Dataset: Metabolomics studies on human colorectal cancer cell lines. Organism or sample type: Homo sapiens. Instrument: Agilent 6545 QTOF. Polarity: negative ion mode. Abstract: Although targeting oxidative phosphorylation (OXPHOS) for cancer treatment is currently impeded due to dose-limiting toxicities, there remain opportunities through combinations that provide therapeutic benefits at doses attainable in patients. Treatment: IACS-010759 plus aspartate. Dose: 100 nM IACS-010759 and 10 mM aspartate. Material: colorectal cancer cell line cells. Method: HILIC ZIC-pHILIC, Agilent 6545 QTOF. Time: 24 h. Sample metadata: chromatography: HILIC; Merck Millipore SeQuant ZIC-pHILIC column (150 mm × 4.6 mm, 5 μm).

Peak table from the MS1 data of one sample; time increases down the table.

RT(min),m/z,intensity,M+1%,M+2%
29.55,328.945,2.6e3,-,-
29.56,418.098,6.3e3,-,-
29.59,258.941,5.0e3,-,-
29.59,635.080,2.7e3,-,-
29.60,254.001,3.6e3,-,-
29.60,416.113,3.0e3,-,-
29.61,406.924,2.5e3,-,-
29.61,308.149,2.4e3,-,-
29.62,254.016,3.6e3,-,-
29.62,335.041,3.3e3,-,-
29.63,250.977,5.1e3,-,-
29.64,594.963,8.2e3,-,-
29.64,265.166,2.8e3,-,-
29.65,488.988,2.7e3,-,-
29.68,90.010,9.8e3,-,-
29.68,394.998,7.5e3,-,-
29.69,338.973,5.9e3,-,-
29.70,694.957,5.0e3,-,-
29.70,254.001,2.8e3,-,-
29.71,298.913,2.4e3,-,-
29.73,250.975,4.4e3,-,-
29.73,295.003,2.4e3,-,-
29.74,291.159,2.9e3,-,-
29.74,528.068,2.3e3,-,-
29.76,265.167,2.4e3,-,-
29.77,280.903,2.3e3,-,-
29.78,451.102,2.6e3,-,-
29.80,416.112,3.0e3,-,-
29.80,635.076,2.6e3,-,-
29.82,434.122,5.0e3,-,-
29.82,347.125,2.9e3,-,-
29.83,342.046,3.3e3,-,-
29.83,508.060,2.2e3,-,-
29.91,254.001,3.7e3,-,-
29.91,391.113,2.6e3,-,-
29.92,259.920,2.3e3,-,-
29.94,480.994,2.4e3,-,-
29.95,494.992,1.0e4,-,-
29.95,517.067,2.4e3,-,-
29.96,338.993,3.2e3,-,-
29.97,373.104,2.9e3,-,-
29.98,635.080,3.0e3,-,-
29.98,335.036,2.8e3,-,-
29.99,635.073,3.0e3,-,-
29.99,545.969,2.8e3,-,-
30.00,788.180,4.0e3,-,-
30.01,394.998,8.4e3,-,-
30.01,166.070,2.6e3,-,-
30.03,328.945,2.5e3,-,-
30.03,250.993,2.5e3,-,-
30.04,787.210,3.0e3,-,-
30.05,787.181,5.9e3,-,-
30.05,268.993,5.8e3,-,-
30.06,517.065,3.1e3,-,-
30.08,594.990,3.9e3,-,-
30.08,265.167,2.4e3,-,-
30.08,264.161,2.3e3,-,-
30.09,744.953,5.8e3,-,-
30.09,225.006,3.0e3,-,-
30.10,194.905,8.4e3,-,-
30.10,250.980,4.0e3,-,-
30.10,116.929,3.9e3,-,-
30.10,188.982,3.4e3,-,-
30.10,267.180,3.2e3,-,-
30.10,495.972,2.6e3,-,-
30.12,223.170,1.0e4,19,-
30.12,188.051,9.8e3,-,-
30.12,267.160,7.2e3,28,-
30.12,605.109,5.6e3,-,-
30.12,238.996,5.4e3,-,-
30.12,93.035,5.0e3,-,-
30.12,223.188,4.8e3,-,-
30.12,194.922,4.5e3,-,-
30.12,372.973,3.7e3,-,-
30.12,272.980,3.3e3,-,-
30.12,228.990,2.6e3,-,-
30.12,92.996,2.5e3,-,-
30.13,488.985,1.1e4,-,-
30.13,131.006,8.7e3,-,-
30.13,144.060,8.1e3,-,-
30.13,322.976,4.5e3,-,-
30.13,240.998,4.3e3,-,-
30.13,99.926,2.6e3,-,-
30.13,171.013,2.3e3,-,-
30.13,222.984,2.3e3,-,-
30.14,438.988,1.1e4,-,-
30.14,295.002,9.1e3,-,-
30.14,588.956,8.7e3,-,-
30.14,245.004,7.6e3,-,-
30.14,195.005,6.5e3,-,-
30.14,380.998,5.4e3,-,-
30.14,364.893,5.0e3,-,-
30.14,364.915,2.7e3,-,-
30.14,322.998,2.7e3,-,-
30.14,422.969,2.6e3,-,-
30.14,366.965,2.4e3,-,-
30.14,290.990,2.3e3,-,-
30.15,538.985,6.8e3,-,-
30.15,688.948,6.5e3,-,-
30.15,268.029,5.5e3,-,-
